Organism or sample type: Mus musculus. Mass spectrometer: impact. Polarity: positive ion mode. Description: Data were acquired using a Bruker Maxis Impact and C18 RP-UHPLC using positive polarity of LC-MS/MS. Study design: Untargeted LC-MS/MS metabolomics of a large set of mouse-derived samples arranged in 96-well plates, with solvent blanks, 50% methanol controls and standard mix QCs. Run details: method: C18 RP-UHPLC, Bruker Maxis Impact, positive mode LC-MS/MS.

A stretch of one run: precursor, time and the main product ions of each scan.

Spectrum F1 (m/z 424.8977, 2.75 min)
129.1006 ... 999, 110.0704 ... 467, 120.0795 ... 397, 102.0541 ... 315, 86.0962 ... 290
136.0730 ... 277, 84.0436 ... 166, 72.0805 ... 149, 84.0813 ... 140, 173.0533 ... 133
127.0482 ... 130, 130.1030 ... 118, 302.0958 ... 112, 145.0576 ... 109, 217.0793 ... 98
115.0861 ... 93, 209.0903 ... 92, 112.0871 ... 92, 240.1360 ... 87, 185.0978 ... 86
143.1148 ... 81, 226.1134 ... 81, 197.1013 ... 79, 258.1429 ... 78, 162.0734 ... 78
253.1622 ... 77, 173.0892 ... 77, 155.0798 ... 75, 245.0768 ... 75, 166.0852 ... 75
70.0655 ... 71, 201.1188 ... 71, 130.0624 ... 66, 132.0982 ... 66, 101.0697 ... 65
169.1284 ... 64

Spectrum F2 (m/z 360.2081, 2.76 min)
86.0961 ... 999, 129.1007 ... 576, 201.1205 ... 560, 197.1255 ... 541, 243.1308 ... 496
132.0999 ... 353, 110.0697 ... 353, 72.0810 ... 285, 102.0534 ... 277, 136.0742 ... 264
84.0436 ... 261, 84.0808 ... 249, 120.0779 ... 230, 185.1601 ... 202, 173.1262 ... 194
229.1155 ... 175, 143.1170 ... 140, 70.0650 ... 129, 150.0560 ... 117, 156.1024 ... 114
185.0978 ... 112, 112.0850 ... 111, 244.1337 ... 111, 104.0531 ... 103, 249.1249 ... 99
198.1251 ... 91, 231.1183 ... 85, 203.1188 ... 84, 129.0638 ... 83, 148.0580 ... 76
115.0845 ... 73, 155.0828 ... 70, 254.1573 ... 65, 130.1053 ... 64, 225.1194 ... 64
195.1105 ... 59

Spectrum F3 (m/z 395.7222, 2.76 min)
129.1004 ... 999, 120.0789 ... 620, 186.1217 ... 407, 84.0799 ... 318, 110.0697 ... 316
86.0956 ... 247, 283.1741 ... 217, 136.0738 ... 211, 143.0797 ... 205, 115.0854 ... 177
217.0805 ... 162, 70.0653 ... 150, 189.0848 ... 121, 130.1025 ... 119, 155.0807 ... 110
72.0810 ... 102, 384.2214 ... 95, 84.0437 ... 94, 102.0539 ... 91, 237.1239 ... 85
251.1480 ... 81, 195.1131 ... 80, 127.0858 ... 80, 143.1176 ... 75, 166.0854 ... 75
112.0863 ... 72, 213.0817 ... 69, 171.0760 ... 65, 275.1510 ... 61, 141.1004 ... 59
169.0969 ... 58, 167.1140 ... 55, 241.1302 ... 55, 130.0503 ... 55, 185.1275 ... 53
201.1177 ... 52

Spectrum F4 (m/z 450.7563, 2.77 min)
129.1001 ... 999, 201.1209 ... 423, 86.0959 ... 380, 84.0807 ... 295, 120.0794 ... 236
110.0695 ... 200, 229.1152 ... 197, 275.1676 ... 197, 136.0739 ... 196, 187.1055 ... 183
157.1307 ... 181, 170.0911 ... 179, 169.0946 ... 165, 200.1370 ... 162, 72.0809 ... 155
228.1322 ... 138, 158.0903 ... 131, 215.0987 ... 123, 104.0514 ... 122, 130.1045 ... 120
130.0501 ... 115, 199.1783 ... 111, 147.0751 ... 106, 155.1170 ... 106, 346.2043 ... 101
84.0445 ... 96, 186.0847 ... 96, 297.1528 ... 90, 203.1207 ... 87, 218.0934 ... 86
141.0662 ... 86, 159.0911 ... 82, 143.1146 ... 78, 102.0535 ... 72, 183.1107 ... 71
202.1237 ... 70

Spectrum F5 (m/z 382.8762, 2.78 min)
253.1637 ... 999, 110.0701 ... 943, 129.1002 ... 724, 120.0798 ... 593, 136.0741 ... 419
270.1889 ... 372, 86.0964 ... 297, 70.0656 ... 270, 84.0799 ... 230, 185.0999 ... 208
215.1351 ... 207, 102.0541 ... 175, 156.0755 ... 169, 254.1625 ... 166, 341.2630 ... 157
127.0838 ... 155, 211.1414 ... 150, 221.1005 ... 141, 112.0863 ... 139, 155.0792 ... 137
169.0954 ... 137, 159.0885 ... 128, 369.2582 ... 123, 84.0433 ... 120, 249.0957 ... 116
271.1899 ... 112, 115.0845 ... 110, 143.1176 ... 110, 368.2697 ... 109, 235.1162 ... 108
147.1097 ... 104, 159.1108 ... 99, 141.1016 ... 99, 196.0980 ... 91, 157.0998 ... 88
176.0834 ... 86

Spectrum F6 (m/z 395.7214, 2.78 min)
129.1007 ... 999, 120.0796 ... 741, 201.1199 ... 680, 183.1105 ... 431, 110.0700 ... 425
84.0808 ... 288, 86.0962 ... 273, 102.0527 ... 267, 136.0744 ... 257, 217.0803 ... 237
186.1207 ... 223, 156.0995 ... 220, 166.0838 ... 211, 268.1367 ... 188, 72.0814 ... 179
84.0445 ... 178, 189.0825 ... 155, 143.0785 ... 146, 216.0841 ... 146, 70.0654 ... 139
184.1116 ... 137, 199.1062 ... 134, 300.1057 ... 128, 155.0789 ... 123, 141.0994 ... 104
384.2234 ... 103, 240.0844 ... 102, 202.1259 ... 101, 130.1030 ... 99, 157.1001 ... 97
138.0887 ... 91, 346.1231 ... 88, 115.0858 ... 86, 113.0695 ... 83, 155.1113 ... 82
147.0751 ... 79

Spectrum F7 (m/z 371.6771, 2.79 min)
129.1004 ... 999, 120.0798 ... 486, 86.0963 ... 332, 84.0805 ... 319, 110.0684 ... 310
136.0740 ... 242, 84.0434 ... 190, 112.0848 ... 171, 143.1159 ... 168, 72.0813 ... 143
70.0653 ... 117, 171.1106 ... 99, 130.1007 ... 96, 104.0521 ... 91, 141.0975 ... 91
185.0996 ... 88, 169.0959 ... 77, 127.0842 ... 77, 188.0648 ... 74, 186.1187 ... 72
159.0878 ... 69, 239.1125 ... 65, 155.0824 ... 62, 173.1298 ... 62, 157.0985 ... 61
211.1513 ... 60, 130.0614 ... 60, 155.1161 ... 59, 214.1235 ... 59, 181.0945 ... 57
287.1500 ... 57, 239.1438 ... 56, 209.0929 ... 54, 152.1393 ... 53, 195.0838 ... 52
130.0864 ... 51

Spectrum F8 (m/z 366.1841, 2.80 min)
136.0740 ... 999, 196.0943 ... 777, 110.0697 ... 731, 173.1256 ... 715, 129.1005 ... 474
179.0679 ... 455, 120.0785 ... 325, 137.0592 ... 210, 143.1157 ... 183, 84.0799 ... 178
72.0809 ... 164, 86.0959 ... 145, 128.1057 ... 128, 279.1333 ... 123, 147.0420 ... 119
101.0690 ... 117, 267.1306 ... 117, 104.0515 ... 102, 209.0994 ... 101, 172.1130 ... 97
207.1101 ... 89, 70.0652 ... 87, 119.0473 ... 84, 197.0995 ... 79, 181.1050 ... 78
192.0734 ... 73, 102.0540 ... 70, 217.1317 ... 60, 84.0440 ... 57, 112.0833 ... 57
166.0587 ... 57, 138.0631 ... 53, 171.1121 ... 49, 201.1193 ... 48, 175.0826 ... 46
130.1015 ... 45

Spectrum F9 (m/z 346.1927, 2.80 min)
146.1155 ... 999, 155.0794 ... 581, 86.0958 ... 502, 173.0896 ... 434, 129.1010 ... 404
84.0438 ... 283, 102.0543 ... 276, 84.0796 ... 218, 110.0677 ... 168, 120.0796 ... 161
136.0721 ... 133, 217.1531 ... 92, 70.0651 ... 76, 147.1190 ... 67, 183.0719 ... 64
127.0850 ... 63, 157.1301 ... 52, 130.1004 ... 50, 103.0546 ... 48, 91.0534 ... 45
185.1297 ... 43, 169.1316 ... 42, 239.1482 ... 41, 157.1059 ... 40, 159.0869 ... 37
174.0938 ... 36, 115.0859 ... 34, 129.0758 ... 34, 241.1256 ... 32, 198.1220 ... 32
128.0556 ... 31, 186.1221 ... 31, 344.1271 ... 29, 244.1264 ... 29, 251.1473 ... 29
256.1400 ... 29

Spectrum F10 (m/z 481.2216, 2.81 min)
129.1006 ... 999, 173.1253 ... 705, 86.0961 ... 666, 136.0731 ... 655, 110.0698 ... 601
120.0791 ... 600, 70.0655 ... 496, 215.1351 ... 463, 230.1094 ... 452, 157.0958 ... 339
201.1214 ... 331, 84.0804 ... 311, 217.0804 ... 243, 102.0525 ... 226, 159.0876 ... 224
185.0897 ... 216, 189.0843 ... 203, 115.0853 ... 194, 175.0679 ... 189, 101.0699 ... 187
244.0879 ... 175, 112.0834 ... 174, 157.0610 ... 172, 373.1275 ... 170, 147.0755 ... 167
84.0427 ... 166, 133.0594 ... 160, 150.0564 ... 158, 199.0710 ... 157, 213.0856 ... 155
169.1321 ... 153, 219.1478 ... 153, 156.0741 ... 146, 167.0785 ... 144, 346.1220 ... 144
157.1319 ... 138

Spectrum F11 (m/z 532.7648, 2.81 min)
136.0739 ... 999, 129.1006 ... 815, 110.0700 ... 618, 341.1615 ... 288, 120.0794 ... 237
159.0904 ... 236, 223.1037 ... 234, 86.0965 ... 226, 84.0807 ... 208, 270.1425 ... 202
316.1822 ... 199, 201.1165 ... 196, 226.1147 ... 196, 70.0658 ... 181, 338.1769 ... 160
341.6591 ... 153, 251.0990 ... 152, 157.1308 ... 150, 169.0955 ... 150, 257.1352 ... 144
187.1060 ... 141, 284.1445 ... 140, 233.0914 ... 135, 217.0778 ... 132, 228.1326 ... 129
130.0502 ... 127, 531.2358 ... 125, 212.1063 ... 119, 229.1151 ... 116, 155.0818 ... 111
215.1358 ... 109, 224.1078 ... 108, 137.0754 ... 108, 375.1897 ... 106, 170.0566 ... 105
326.1576 ... 105

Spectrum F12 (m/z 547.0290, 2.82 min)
129.1006 ... 999, 144.0632 ... 412, 136.0739 ... 295, 189.0846 ... 294, 169.1312 ... 244
217.0769 ... 206, 201.1221 ... 197, 197.1247 ... 195, 104.0507 ... 173, 120.0795 ... 169
226.1519 ... 169, 341.1762 ... 163, 84.0812 ... 156, 127.0840 ... 149, 86.0962 ... 148
203.1179 ... 147, 240.1310 ... 143, 159.0895 ... 141, 227.1010 ... 140, 303.1410 ... 135
110.0689 ... 131, 70.0652 ... 123, 438.2268 ... 122, 126.0533 ... 119, 150.0553 ... 108
360.7368 ... 101, 330.1066 ... 100, 173.1267 ... 96, 195.1096 ... 96, 84.0433 ... 95
221.1066 ... 94, 158.0943 ... 91, 212.1006 ... 90, 147.0752 ... 87, 157.0935 ... 81
130.1024 ... 80

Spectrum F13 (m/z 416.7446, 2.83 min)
129.1003 ... 999, 226.1516 ... 392, 136.0740 ... 270, 84.0804 ... 147, 110.0699 ... 136
86.0956 ... 100, 165.0515 ... 94, 200.1364 ... 85, 339.2336 ... 82, 182.0773 ... 78
159.0891 ... 75, 130.1034 ... 74, 227.1544 ... 56, 120.0791 ... 55, 270.1788 ... 49
137.0767 ... 41, 115.0849 ... 40, 70.0656 ... 40, 123.0424 ... 32, 130.0626 ... 31
147.0414 ... 29, 321.2230 ... 29, 295.1652 ... 29, 114.0533 ... 27, 197.1617 ... 26
311.2395 ... 26, 119.0470 ... 25, 143.1173 ... 25, 144.0637 ... 25, 224.1695 ... 25
102.0564 ... 24, 183.1091 ... 24, 254.1465 ... 24, 132.0807 ... 24, 354.2441 ... 23
86.0577 ... 22

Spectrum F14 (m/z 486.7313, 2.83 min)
136.0733 ... 999, 129.1000 ... 542, 86.0957 ... 160, 181.0944 ... 153, 119.0471 ... 106
130.0485 ... 103, 137.0778 ... 103, 110.0699 ... 96, 120.0782 ... 93, 84.0810 ... 85
197.1261 ... 83, 102.0536 ... 72, 214.1517 ... 71, 201.1202 ... 70, 215.1379 ... 66
292.1250 ... 63, 148.0564 ... 62, 147.0423 ... 61, 293.1116 ... 51, 84.0438 ... 50
130.1041 ... 50, 265.1139 ... 50, 183.1092 ... 50, 157.1315 ... 49, 196.1393 ... 48
129.0636 ... 44, 132.0996 ... 42, 147.0734 ... 40, 203.1007 ... 40, 320.1574 ... 39
240.1300 ... 37, 70.0650 ... 37, 241.0798 ... 37, 215.0985 ... 37, 229.1152 ... 36
159.0888 ... 36

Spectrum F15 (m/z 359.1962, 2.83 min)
129.0996 ... 999, 110.0693 ... 708, 136.0730 ... 700, 173.1255 ... 613, 120.0781 ... 499
86.0959 ... 488, 84.0798 ... 381, 72.0802 ... 290, 84.0434 ... 220, 112.0847 ... 201
70.0657 ... 198, 133.0279 ... 170, 143.1200 ... 168, 201.1187 ... 163, 171.1446 ... 160
115.0856 ... 155, 130.0495 ... 139, 175.1152 ... 139, 214.1247 ... 132, 251.1084 ... 131
268.1383 ... 125, 271.1737 ... 117, 130.1018 ... 117, 237.1309 ... 115, 124.0866 ... 111
185.0899 ... 107, 186.1235 ... 106, 155.1147 ... 105, 111.0712 ... 103, 157.0960 ... 101
211.1095 ... 98, 150.0553 ... 97, 254.1532 ... 94, 195.1102 ... 92, 172.1057 ... 91
313.1945 ... 91

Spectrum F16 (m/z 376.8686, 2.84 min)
129.1002 ... 999, 120.0789 ... 442, 110.0687 ... 379, 130.0629 ... 310, 84.0806 ... 298
136.0754 ... 283, 86.0961 ... 239, 159.0903 ... 227, 72.0812 ... 183, 187.1035 ... 156
188.0677 ... 153, 84.0440 ... 149, 183.1469 ... 146, 140.0684 ... 143, 173.1250 ... 131
132.0996 ... 121, 166.0824 ... 121, 186.1206 ... 117, 219.1301 ... 112, 170.0582 ... 104
146.0575 ... 102, 209.0902 ... 98, 112.0850 ... 95, 70.0650 ... 95, 142.0820 ... 92
146.1190 ... 92, 158.0846 ... 88, 226.1142 ... 87, 244.1623 ... 85, 127.0866 ... 81
244.1276 ... 76, 115.0838 ... 75, 130.1026 ... 75, 361.2112 ... 73, 201.1168 ... 71
143.1161 ... 70

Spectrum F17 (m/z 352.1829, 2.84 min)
120.0790 ... 999, 136.0737 ... 601, 166.0832 ... 384, 129.0996 ... 383, 159.1102 ... 231
110.0701 ... 215, 84.0805 ... 204, 86.0956 ... 125, 72.0809 ... 119, 170.0585 ... 101
119.0459 ... 100, 103.0533 ... 97, 121.0812 ... 87, 253.1146 ... 84, 159.0892 ... 82
91.0541 ... 81, 207.1095 ... 81, 130.0641 ... 65, 114.0900 ... 63, 84.0448 ... 60
130.1010 ... 51, 223.1019 ... 51, 115.0866 ... 49, 132.0803 ... 48, 167.0889 ... 48
193.0999 ... 47, 197.0979 ... 47, 132.0949 ... 44, 240.1249 ... 44, 143.1182 ... 42
176.1146 ... 40, 225.0921 ... 40, 270.1847 ... 40, 70.0648 ... 40, 141.0990 ... 40
137.0739 ... 39

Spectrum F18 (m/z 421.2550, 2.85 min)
129.0998 ... 999, 130.0479 ... 540, 147.0743 ... 441, 84.0803 ... 262, 136.0739 ... 226
86.0961 ... 204, 70.0653 ... 170, 185.1261 ... 164, 141.1005 ... 157, 110.0700 ... 129
218.1099 ... 124, 84.0437 ... 123, 120.0793 ... 121, 315.1628 ... 116, 242.1820 ... 115
270.1764 ... 105, 169.0955 ... 98, 254.1455 ... 89, 130.1020 ... 86, 159.0887 ... 80
157.1317 ... 79, 341.2107 ... 75, 224.1725 ... 73, 228.1309 ... 67, 355.2640 ... 67
155.0800 ... 65, 159.1067 ... 64, 201.0835 ... 64, 253.1591 ... 62, 167.1167 ... 61
251.1718 ... 60, 270.1415 ... 59, 171.1070 ... 58, 414.2646 ... 56, 396.2553 ... 55
325.1801 ... 54

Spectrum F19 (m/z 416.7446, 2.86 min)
129.1001 ... 999, 120.0797 ... 269, 84.0804 ... 224, 136.0736 ... 188, 86.0958 ... 187
110.0698 ... 164, 226.1512 ... 138, 182.0797 ... 92, 258.1401 ... 89, 130.0479 ... 85
130.1005 ... 77, 84.0429 ... 76, 187.1043 ... 70, 70.0662 ... 67, 141.0995 ... 67
127.0849 ... 63, 240.1312 ... 63, 224.1735 ... 60, 101.0695 ... 59, 143.1160 ... 58
226.1144 ... 56, 242.1840 ... 53, 165.0522 ... 52, 169.0946 ... 52, 159.0879 ... 50
157.1031 ... 47, 231.1184 ... 46, 155.0802 ... 44, 257.1564 ... 44, 270.1776 ... 43
72.0815 ... 43, 147.1087 ... 43, 171.1097 ... 42, 207.1104 ... 42, 201.1225 ... 42
327.1969 ... 42

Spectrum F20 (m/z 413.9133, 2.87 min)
129.1000 ... 999, 120.0788 ... 371, 110.0696 ... 332, 84.0806 ... 327, 136.0732 ... 326
86.0956 ... 322, 187.1045 ... 269, 84.0443 ... 135, 258.1395 ... 113, 240.1308 ... 107
173.1247 ... 93, 226.1154 ... 91, 182.0771 ... 89, 70.0659 ... 86, 155.0809 ... 86
201.1181 ... 83, 257.1526 ... 83, 143.1161 ... 83, 327.1975 ... 82, 224.1725 ... 81
226.1505 ... 80, 155.1160 ... 77, 159.0866 ... 77, 130.0857 ... 75, 239.1489 ... 69
273.1232 ... 65, 141.0994 ... 63, 101.0705 ... 63, 157.0939 ... 62, 299.2045 ... 62
252.1650 ... 61, 211.1147 ... 60, 130.1037 ... 59, 209.0930 ... 58, 72.0809 ... 56
197.1187 ... 56

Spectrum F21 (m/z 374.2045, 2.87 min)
129.1000 ... 999, 187.1046 ... 445, 110.0700 ... 385, 84.0804 ... 358, 86.0960 ... 283
120.0784 ... 221, 140.0691 ... 171, 142.0825 ... 118, 84.0433 ... 115, 136.0741 ... 106
130.1018 ... 96, 72.0816 ... 94, 146.1164 ... 94, 169.1303 ... 80, 199.1063 ... 79
227.1013 ... 77, 226.1134 ... 76, 143.1167 ... 75, 159.0869 ... 74, 158.0857 ... 73
240.1309 ... 69, 146.0589 ... 69, 171.1105 ... 68, 169.0963 ... 67, 211.1429 ... 67
127.0844 ... 67, 130.0641 ... 63, 141.1005 ... 63, 74.0596 ... 58, 112.0856 ... 56
208.1095 ... 55, 70.0652 ... 53, 132.0733 ... 53, 188.1087 ... 51, 195.0766 ... 49
175.1154 ... 49

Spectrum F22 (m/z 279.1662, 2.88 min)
86.0958 ... 999, 120.0789 ... 602, 166.0834 ... 140, 69.0703 ... 66, 87.0988 ... 59
121.0813 ... 46, 103.0521 ... 38, 131.0486 ... 25

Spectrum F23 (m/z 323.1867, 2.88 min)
110.0698 ... 999, 129.1005 ... 862, 84.0807 ... 338, 86.0960 ... 334, 120.0778 ... 288
181.1036 ... 176, 209.0985 ... 155, 136.0758 ... 128, 157.1312 ... 126, 124.0739 ... 108
253.1602 ... 85, 186.1257 ... 78, 111.0694 ... 76, 179.0673 ... 68, 234.1311 ... 67
141.0997 ... 65, 72.0810 ... 64, 306.1192 ... 62, 169.0936 ... 59, 138.0639 ... 58
130.1022 ... 55, 110.0463 ... 53, 137.0544 ... 53, 226.1191 ... 52, 216.1295 ... 50
70.0674 ... 47, 196.0964 ... 46, 183.1146 ... 45, 178.1297 ... 44, 299.2083 ... 43
130.0868 ... 43, 223.1545 ... 42, 143.0813 ... 40, 185.1627 ... 40, 239.1468 ... 40
112.0751 ... 39

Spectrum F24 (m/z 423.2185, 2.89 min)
136.0734 ... 999, 129.1002 ... 330, 120.0784 ... 161, 181.0957 ... 152, 110.0700 ... 145
86.0953 ... 114, 242.1469 ... 109, 197.1243 ... 107, 179.0666 ... 105, 147.0412 ... 98
196.0947 ... 98, 119.0473 ... 93, 137.0770 ... 92, 201.1215 ... 82, 130.0485 ... 71
84.0436 ... 65, 243.1300 ... 65, 159.0902 ... 64, 183.1127 ... 60, 247.1046 ... 59
72.0811 ... 56, 147.0736 ... 54, 102.0529 ... 52, 84.0802 ... 51, 137.0591 ... 49
265.1139 ... 43, 240.1324 ... 40, 130.1030 ... 36, 292.1267 ... 36, 101.0689 ... 33
187.0872 ... 33, 104.0497 ... 33, 307.1235 ... 31, 141.0995 ... 31, 155.1147 ... 30
226.1185 ... 30

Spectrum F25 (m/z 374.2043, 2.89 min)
129.1002 ... 999, 110.0701 ... 587, 84.0804 ... 438, 86.0948 ... 387, 120.0787 ... 373
136.0738 ... 345, 196.1402 ... 185, 197.1256 ... 160, 72.0816 ... 141, 129.0652 ... 141
70.0658 ... 131, 187.1031 ... 126, 169.1311 ... 110, 214.1507 ... 104, 211.1149 ... 100
112.0852 ... 98, 130.1031 ... 96, 140.0749 ... 94, 227.1057 ... 87, 158.0869 ... 78
183.1456 ... 78, 91.0534 ... 78, 171.1094 ... 72, 84.0448 ... 72, 159.0871 ... 67
241.1249 ... 66, 255.1048 ... 66, 157.0949 ... 65, 130.0577 ... 64, 199.1012 ... 62
186.1200 ... 61, 119.0466 ... 60, 141.0984 ... 60, 143.1148 ... 60, 271.1183 ... 60
95.0592 ... 59

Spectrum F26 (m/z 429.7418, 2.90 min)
129.0999 ... 999, 120.0786 ... 658, 86.0954 ... 462, 201.1218 ... 403, 110.0698 ... 385
136.0746 ... 332, 84.0805 ... 273, 173.1272 ... 240, 171.1102 ... 223, 72.0814 ... 215
157.1038 ... 182, 176.1053 ... 164, 112.0857 ... 158, 115.0847 ... 150, 70.0647 ... 140
132.0994 ... 140, 253.1611 ... 139, 229.1136 ... 134, 268.1727 ... 133, 187.1399 ... 132
159.0867 ... 122, 183.1128 ... 122, 84.0440 ... 116, 221.1270 ... 115, 143.1160 ... 109
181.0944 ... 109, 141.1015 ... 106, 229.1520 ... 103, 199.1040 ... 94, 155.1156 ... 90
129.0636 ... 89, 240.1320 ... 87, 130.1011 ... 87, 211.1116 ... 87, 283.1312 ... 83
212.0979 ... 82

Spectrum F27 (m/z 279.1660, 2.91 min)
86.0959 ... 999, 120.0788 ... 675, 166.0835 ... 101, 69.0695 ... 83, 121.0817 ... 70
84.0797 ... 64, 87.0988 ... 51, 129.1014 ... 40, 110.0682 ... 38, 131.0484 ... 33
70.0654 ... 32, 103.0529 ... 28, 159.0888 ... 28, 107.0483 ... 27, 136.0701 ... 25
170.0568 ... 24, 146.0581 ... 24

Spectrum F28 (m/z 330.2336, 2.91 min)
171.1468 ... 999, 72.0808 ... 769, 129.0996 ... 330, 120.0788 ... 302, 86.0956 ... 295
110.0698 ... 201, 199.1388 ... 193, 231.1685 ... 192, 132.1003 ... 161, 173.1245 ... 154
84.0799 ... 123, 172.1492 ... 120, 185.1624 ... 102, 136.0718 ... 95, 159.0895 ... 87
253.1611 ... 67, 211.1511 ... 60, 170.0577 ... 58, 73.0864 ... 57, 70.0642 ... 49
112.0881 ... 46, 185.0972 ... 45, 104.0537 ... 44, 251.1453 ... 42, 115.0850 ... 41
130.0635 ... 40, 128.1008 ... 38, 270.1895 ... 38, 103.0544 ... 37, 84.0451 ... 36
227.1105 ... 35, 157.1055 ... 33, 167.0769 ... 32, 140.0794 ... 31, 152.1392 ... 31
245.0739 ... 31

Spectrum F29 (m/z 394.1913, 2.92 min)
136.0733 ... 999, 120.0787 ... 664, 129.1003 ... 568, 110.0697 ... 347, 166.0839 ... 342
192.0992 ... 286, 201.1188 ... 252, 86.0953 ... 223, 84.0800 ... 194, 231.1084 ... 165
277.1140 ... 147, 237.1207 ... 134, 102.0526 ... 122, 143.1148 ... 107, 72.0808 ... 99
233.1451 ... 83, 84.0440 ... 79, 229.1139 ... 74, 239.1482 ... 74, 167.0835 ... 72
171.1116 ... 66, 119.0467 ... 66, 169.1327 ... 65, 141.1005 ... 63, 173.1223 ... 61
132.1023 ... 59, 137.0758 ... 58, 217.1303 ... 57, 241.1249 ... 57, 121.0820 ... 56
70.0656 ... 54, 115.0858 ... 54, 111.0743 ... 52, 130.0479 ... 51, 202.0835 ... 51
180.1010 ... 49

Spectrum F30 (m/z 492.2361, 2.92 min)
129.1002 ... 999, 120.0787 ... 524, 110.0701 ... 471, 136.0739 ... 376, 217.0779 ... 325
86.0953 ... 317, 84.0800 ... 272, 226.1153 ... 189, 187.1426 ... 164, 70.0653 ... 151
203.1012 ... 141, 170.0897 ... 140, 127.0844 ... 140, 167.0818 ... 139, 173.1238 ... 138
185.0905 ... 138, 102.0536 ... 137, 277.1323 ... 128, 130.0473 ... 127, 181.0572 ... 127
215.1363 ... 120, 104.0511 ... 117, 201.1195 ... 112, 482.7561 ... 111, 141.0985 ... 109
182.0777 ... 105, 130.0614 ... 102, 166.0861 ... 101, 199.0686 ... 101, 218.0877 ... 99
155.0805 ... 97, 227.1046 ... 95, 72.0804 ... 92, 247.1363 ... 90, 157.0953 ... 90
116.0683 ... 85
